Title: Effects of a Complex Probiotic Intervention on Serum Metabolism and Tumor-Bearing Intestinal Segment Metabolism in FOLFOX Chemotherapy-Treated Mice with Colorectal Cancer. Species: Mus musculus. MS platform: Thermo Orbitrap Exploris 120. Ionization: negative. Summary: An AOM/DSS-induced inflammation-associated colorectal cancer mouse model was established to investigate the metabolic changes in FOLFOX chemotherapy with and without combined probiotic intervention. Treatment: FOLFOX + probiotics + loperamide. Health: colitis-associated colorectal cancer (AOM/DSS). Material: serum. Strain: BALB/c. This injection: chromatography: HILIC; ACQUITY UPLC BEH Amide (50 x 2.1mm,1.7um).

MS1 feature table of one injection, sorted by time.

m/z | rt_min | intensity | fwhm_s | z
794.823 | 4.39 | 3.4e5 | 3 | 2
616.191 | 4.39 | 8.8e4 | 3 | 2
805.813 | 4.39 | 3.9e4 | 2 | 2
575.748 | 4.41 | 7.1e4 | 5 | 2
525.225 | 4.41 | 4.8e4 | 5 | 2
673.280 | 4.44 | 2.1e5 | 3 | 2
695.791 | 4.44 | 8.1e4 | 3 | 2
710.814 | 4.45 | 7.1e5 | 4 | 2
88.988 | 4.45 | 6.0e5 | 8 | -
660.291 | 4.45 | 3.0e5 | 4 | 2
158.993 | 4.45 | 1.5e5 | 4 | -
721.805 | 4.45 | 3.9e4 | 3 | 2
78.980 | 4.45 | 2.8e4 | 4 | -
174.988 | 4.49 | 2.5e5 | 14 | -
688.285 | 4.49 | 3.5e4 | 7 | 2
146.965 | 4.50 | 8.7e5 | 27 | -
494.682 | 4.50 | 5.7e4 | 6 | 2
781.317 | 4.52 | 1.1e6 | 4 | 2
792.308 | 4.52 | 9.9e4 | 3 | 2
520.542 | 4.52 | 9.7e4 | 4 | 3
86.813 | 4.52 | 4.2e4 | 3 | -
800.295 | 4.52 | 4.2e4 | 4 | -
817.841 | 4.52 | 3.0e4 | 5 | 2
561.217 | 4.53 | 5.7e4 | 4 | -
141.016 | 4.54 | 9.7e5 | 11 | -
803.829 | 4.54 | 3.1e5 | 3 | 2
696.282 | 4.54 | 1.8e5 | 3 | 2
143.991 | 4.54 | 6.9e4 | 41 | -
829.842 | 4.55 | 4.1e5 | 5 | 2
545.565 | 4.55 | 3.1e5 | 5 | 3
840.832 | 4.55 | 1.7e5 | 4 | 2
837.828 | 4.55 | 1.5e5 | 5 | 2
91.039 | 4.55 | 1.5e5 | 4 | -
848.819 | 4.55 | 1.0e5 | 4 | 2
789.829 | 4.55 | 8.8e4 | 3 | -
851.823 | 4.55 | 7.0e4 | 4 | 2
91.095 | 4.55 | 6.7e4 | 4 | -
161.009 | 4.55 | 5.0e4 | 17 | -
878.829 | 4.55 | 4.8e4 | 4 | 2
788.821 | 4.55 | 4.8e4 | 3 | 2
178.983 | 4.55 | 4.7e4 | 13 | -
87.008 | 4.55 | 4.5e4 | 26 | -
867.838 | 4.55 | 4.2e4 | 4 | 2
889.818 | 4.55 | 3.8e4 | 4 | 2
181.009 | 4.55 | 3.5e4 | 32 | -
90.009 | 4.55 | 3.5e4 | 12 | -
154.975 | 4.55 | 3.4e4 | 12 | -
125.024 | 4.55 | 3.2e4 | 42 | -
819.252 | 4.55 | 2.8e4 | 4 | -
133.014 | 4.57 | 1.9e6 | 29 | -
88.988 | 4.57 | 1.4e6 | 4 | 1
89.024 | 4.57 | 1.4e6 | 20 | -
768.327 | 4.57 | 1.2e6 | 5 | 2
117.019 | 4.57 | 1.8e5 | 12 | -
787.316 | 4.57 | 1.2e5 | 6 | 2
779.318 | 4.57 | 1.2e5 | 4 | 2
130.087 | 4.57 | 1.1e5 | 47 | -
73.029 | 4.57 | 1.0e5 | 8 | -
88.040 | 4.57 | 7.4e4 | 11 | -
511.882 | 4.57 | 6.9e4 | 4 | 3
101.980 | 4.57 | 6.5e4 | 17 | -
236.987 | 4.57 | 6.2e4 | 8 | -
859.810 | 4.57 | 5.5e4 | 5 | 2
868.409 | 4.57 | 5.0e4 | 4 | 2
85.370 | 4.57 | 4.8e4 | 4 | -
102.056 | 4.57 | 4.5e4 | 11 | -
304.999 | 4.57 | 4.3e4 | 12 | -
85.426 | 4.57 | 3.5e4 | 4 | -
99.008 | 4.57 | 3.3e4 | 9 | -
259.022 | 4.57 | 3.2e4 | 12 | -
129.055 | 4.57 | 3.1e4 | 47 | -
84.951 | 4.57 | 2.8e4 | 19 | -
203.103 | 4.57 | 2.8e4 | 10 | -
101.024 | 4.58 | 7.6e5 | 8 | 1
196.994 | 4.58 | 1.6e5 | 51 | -
147.029 | 4.58 | 1.2e5 | 25 | -
145.014 | 4.58 | 1.0e5 | 18 | -
82.954 | 4.58 | 7.2e4 | 15 | -
115.040 | 4.58 | 4.1e4 | 10 | -
163.024 | 4.58 | 3.6e4 | 18 | -
796.322 | 4.59 | 2.3e5 | 5 | 2
896.901 | 4.59 | 5.3e4 | 5 | 2
239.016 | 4.59 | 3.9e4 | 20 | -
274.989 | 4.59 | 3.7e4 | 13 | -
112.040 | 4.59 | 3.3e4 | 12 | -
673.704 | 4.59 | 3.2e4 | 4 | -
790.311 | 4.59 | 3.1e4 | 4 | 2
181.014 | 4.59 | 3.0e4 | 51 | -
899.877 | 4.60 | 1.3e5 | 3 | 2
306.856 | 4.60 | 3.3e4 | 19 | -
530.546 | 4.60 | 2.8e4 | 4 | 3
88.988 | 4.61 | 1.2e6 | 4 | -
804.320 | 4.61 | 9.8e5 | 3 | 2
195.050 | 4.61 | 1.2e5 | 40 | -
815.310 | 4.61 | 1.1e5 | 2 | 2
312.855 | 4.61 | 4.3e4 | 19 | -
309.855 | 4.61 | 3.7e4 | 15 | -
360.951 | 4.61 | 3.6e4 | 15 | -
310.854 | 4.61 | 3.5e4 | 18 | -
378.962 | 4.61 | 2.8e4 | 22 | -
242.079 | 4.63 | 3.8e4 | 7 | -
299.005 | 4.63 | 3.6e4 | 35 | -
967.467 | 4.63 | 3.1e4 | 12 | -
302.146 | 4.63 | 2.9e4 | 9 | -
967.687 | 4.65 | 3.3e4 | 20 | -
274.140 | 4.67 | 5.6e4 | 9 | -
1088.776 | 4.67 | 4.3e4 | 9 | -
967.799 | 4.67 | 3.0e4 | 7 | -
824.250 | 4.69 | 9.8e4 | 6 | 2
205.035 | 4.69 | 4.3e4 | 21 | -
290.953 | 4.71 | 2.9e4 | 6 | -
425.080 | 4.72 | 9.0e4 | 19 | 1
116.928 | 4.73 | 9.3e4 | 16 | -
1088.899 | 4.73 | 3.7e4 | 22 | -
236.064 | 4.73 | 3.5e4 | 29 | -
239.039 | 4.75 | 1.2e5 | 42 | -
960.967 | 4.75 | 2.9e4 | 6 | 2
88.988 | 4.76 | 4.5e5 | 9 | -
611.143 | 4.76 | 4.6e4 | 14 | -
368.058 | 4.76 | 3.4e4 | 18 | -
101.024 | 4.77 | 2.8e5 | 29 | -
967.576 | 4.78 | 3.3e4 | 18 | -
294.992 | 4.80 | 1.1e5 | 15 | -
372.970 | 4.80 | 3.9e4 | 13 | -
111.008 | 4.81 | 8.9e4 | 31 | -
270.002 | 4.82 | 5.0e4 | 38 | -
213.085 | 4.82 | 4.4e4 | 9 | -
216.059 | 4.82 | 4.1e4 | 9 | -
154.062 | 4.87 | 3.6e5 | 45 | -
255.107 | 4.87 | 1.3e5 | 24 | -
258.081 | 4.87 | 7.4e4 | 18 | -
141.016 | 4.89 | 6.3e5 | 5 | -
173.104 | 4.89 | 5.4e5 | 19 | -
131.082 | 4.89 | 1.4e5 | 17 | 1
328.026 | 4.89 | 2.9e4 | 34 | -
307.150 | 4.91 | 6.5e4 | 21 | -
348.041 | 4.91 | 6.3e4 | 30 | 1
341.191 | 4.91 | 4.1e4 | 13 | -
369.197 | 4.91 | 3.4e4 | 12 | -
146.965 | 4.92 | 1.4e6 | 11 | -
145.098 | 4.92 | 5.3e5 | 16 | 1
398.122 | 4.92 | 1.2e5 | 23 | -
330.031 | 4.92 | 8.1e4 | 26 | -
356.170 | 4.92 | 5.9e4 | 51 | -
356.977 | 4.92 | 5.2e4 | 32 | -
242.051 | 4.92 | 3.5e4 | 22 | -
337.109 | 4.92 | 2.9e4 | 19 | -
278.999 | 4.94 | 6.1e4 | 27 | -
320.046 | 4.94 | 5.8e4 | 22 | -
174.107 | 4.94 | 3.6e4 | 18 | -
230.075 | 4.95 | 1.1e5 | 27 | -
425.122 | 4.95 | 8.2e4 | 28 | -
469.160 | 4.96 | 3.2e4 | 17 | -
278.000 | 4.97 | 5.9e5 | 28 | -
319.062 | 4.97 | 1.1e5 | 19 | -
279.996 | 4.97 | 4.2e4 | 26 | -
313.185 | 4.99 | 3.5e4 | 16 | -
248.988 | 5.00 | 4.4e4 | 24 | -
967.797 | 5.00 | 3.1e4 | 11 | -
355.977 | 5.01 | 2.4e5 | 27 | -
307.956 | 5.01 | 6.1e4 | 25 | -
166.983 | 5.05 | 1.2e5 | 49 | -
174.946 | 5.06 | 3.1e4 | 26 | -
247.989 | 5.07 | 4.2e5 | 26 | -
325.966 | 5.07 | 1.5e5 | 23 | 1
133.014 | 5.09 | 5.1e5 | 6 | -
373.896 | 5.09 | 1.1e5 | 27 | -
403.943 | 5.09 | 5.8e4 | 24 | -
433.954 | 5.09 | 5.5e4 | 25 | 1
141.016 | 5.10 | 6.1e5 | 6 | -
88.988 | 5.10 | 3.0e5 | 9 | -
103.040 | 5.10 | 1.7e5 | 16 | -
295.919 | 5.10 | 1.4e5 | 32 | -
116.928 | 5.10 | 1.1e5 | 6 | -
227.100 | 5.10 | 1.1e5 | 28 | -
96.969 | 5.10 | 8.5e4 | 28 | -
249.986 | 5.10 | 3.1e4 | 24 | -
124.040 | 5.11 | 1.0e5 | 47 | -
244.960 | 5.11 | 4.4e4 | 40 | -
313.930 | 5.12 | 1.8e6 | 33 | -
391.907 | 5.12 | 5.2e5 | 28 | 1
314.929 | 5.12 | 3.1e5 | 34 | -
315.926 | 5.12 | 1.8e5 | 33 | -
469.884 | 5.12 | 8.7e4 | 19 | -
304.927 | 5.12 | 3.8e4 | 26 | -
385.933 | 5.12 | 3.4e4 | 24 | -
227.004 | 5.14 | 9.5e4 | 36 | -
235.953 | 5.15 | 2.0e6 | 45 | -
172.957 | 5.15 | 8.7e5 | 52 | -
236.952 | 5.15 | 2.5e5 | 48 | 1
116.928 | 5.15 | 1.3e5 | 5 | -
310.901 | 5.15 | 1.0e5 | 33 | -
173.957 | 5.15 | 8.9e4 | 52 | -
240.870 | 5.15 | 8.8e4 | 25 | -
154.947 | 5.15 | 7.3e4 | 50 | -
233.923 | 5.15 | 6.0e4 | 38 | 1
210.931 | 5.15 | 5.1e4 | 40 | -
242.872 | 5.15 | 3.7e4 | 21 | -
283.256 | 5.15 | 3.6e4 | 8 | -
232.924 | 5.16 | 3.6e5 | 45 | -
292.890 | 5.16 | 1.5e5 | 21 | -
237.950 | 5.16 | 1.5e5 | 46 | -
232.978 | 5.16 | 1.3e5 | 40 | -
174.954 | 5.16 | 6.2e4 | 52 | -
238.869 | 5.16 | 6.0e4 | 22 | -
237.870 | 5.16 | 5.8e4 | 28 | -
234.871 | 5.16 | 4.6e4 | 30 | -
281.239 | 5.16 | 3.8e4 | 7 | -
236.869 | 5.16 | 3.5e4 | 29 | -
284.919 | 5.16 | 3.2e4 | 19 | -
367.925 | 5.17 | 4.4e4 | 21 | -
239.870 | 5.17 | 4.0e4 | 22 | -
292.945 | 5.17 | 3.7e4 | 31 | -
126.905 | 5.17 | 3.6e4 | 52 | -
393.903 | 5.19 | 7.4e4 | 31 | 1
192.911 | 5.19 | 6.9e4 | 51 | -
286.910 | 5.21 | 3.8e4 | 30 | -
350.860 | 5.23 | 1.2e5 | 41 | 1
340.930 | 5.23 | 6.9e4 | 12 | -
370.868 | 5.23 | 4.9e4 | 21 | -
336.898 | 5.24 | 1.4e5 | 46 | -
208.934 | 5.24 | 1.1e5 | 38 | -
116.928 | 5.24 | 1.1e5 | 5 | -
196.903 | 5.24 | 7.2e4 | 50 | -
372.970 | 5.24 | 4.9e4 | 16 | 1
444.903 | 5.24 | 4.4e4 | 22 | 1
234.921 | 5.24 | 4.2e4 | 30 | -
256.960 | 5.24 | 3.5e4 | 56 | -
334.896 | 5.24 | 3.3e4 | 24 | -
337.897 | 5.24 | 3.1e4 | 39 | -
428.837 | 5.25 | 2.9e4 | 27 | -
335.901 | 5.26 | 4.1e4 | 42 | -
254.960 | 5.26 | 3.2e4 | 39 | -
141.017 | 5.31 | 4.5e5 | 14 | -
256.919 | 5.45 | 3.0e4 | 46 | -
418.901 | 5.49 | 6.5e4 | 35 | -
94.980 | 5.52 | 9.9e4 | 12 | -
272.882 | 5.61 | 6.5e5 | 45 | -
141.016 | 5.63 | 3.4e5 | 20 | -
273.882 | 5.66 | 1.5e5 | 47 | -
274.879 | 5.66 | 6.6e4 | 47 | -
270.888 | 5.66 | 3.6e4 | 31 | -
116.928 | 5.67 | 7.3e4 | 18 | -
195.905 | 5.73 | 2.2e5 | 52 | -
94.980 | 5.74 | 3.0e5 | 13 | -
194.905 | 5.75 | 1.3e6 | 52 | -
283.256 | 5.77 | 2.9e4 | 17 | -
94.980 | 5.81 | 3.6e5 | 4 | -
116.928 | 5.82 | 8.7e4 | 7 | -
141.016 | 5.86 | 3.1e5 | 3 | -
